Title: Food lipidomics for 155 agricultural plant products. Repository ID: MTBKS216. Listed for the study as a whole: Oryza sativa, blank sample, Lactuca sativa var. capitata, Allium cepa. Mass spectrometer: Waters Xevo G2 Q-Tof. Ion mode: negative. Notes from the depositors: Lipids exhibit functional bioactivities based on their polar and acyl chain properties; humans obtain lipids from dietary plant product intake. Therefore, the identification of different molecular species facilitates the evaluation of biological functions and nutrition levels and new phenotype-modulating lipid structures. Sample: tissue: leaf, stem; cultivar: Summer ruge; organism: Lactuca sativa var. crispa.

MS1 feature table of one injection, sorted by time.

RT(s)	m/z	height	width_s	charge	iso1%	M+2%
547	144.879	3.5e2	2	-	-	-
547	769.436	2.4e2	2	-	-	-
547	137.008	1.6e2	3	-	-	-
547	1351.900	2.8e2	2	1	83	-
547	148.047	2.1e2	2	-	-	-
548	320.717	4.1e2	2	-	-	-
548	106.040	2.3e2	2	-	-	-
548	1351.880	1.9e2	2	-	-	-
548	231.930	1.8e2	3	-	-	-
548	754.437	1.7e2	2	-	-	-
548	322.719	2.3e2	4	-	-	-
549	975.834	3.3e2	2	-	-	-
549	107.023	1.6e2	1	-	-	-
549	959.826	1.6e2	2	-	-	-
549	756.453	3.2e2	3	-	-	-
550	758.475	1.6e2	2	-	-	-
550	320.714	2.6e2	2	-	-	-
550	199.810	1.8e2	1	-	-	-
550	694.447	5.3e2	2	-	-	-
550	793.440	4.0e2	1	-	-	-
550	770.436	2.5e2	1	-	-	-
551	485.276	1.7e2	2	-	-	-
551	123.055	1.9e2	5	-	-	-
552	157.055	1.7e2	3	-	-	-
552	144.882	4.0e2	5	-	-	-
552	139.007	2.5e2	3	-	-	-
552	753.429	2.3e2	3	-	-	-
552	951.526	1.9e2	2	-	-	-
553	697.480	6.0e2	2	-	-	-
553	976.827	5.4e2	4	-	-	-
553	938.530	2.4e2	3	-	-	-
553	182.836	2.2e2	1	-	-	-
553	789.391	2.1e2	2	-	-	-
554	134.038	2.0e2	2	-	-	-
554	106.039	1.5e2	1	-	-	-
554	197.808	3.4e2	6	-	-	-
554	697.489	4.4e2	2	-	-	-
555	144.881	5.6e2	3	-	-	-
555	320.704	2.8e2	3	-	-	-
556	130.038	2.1e2	3	-	-	-
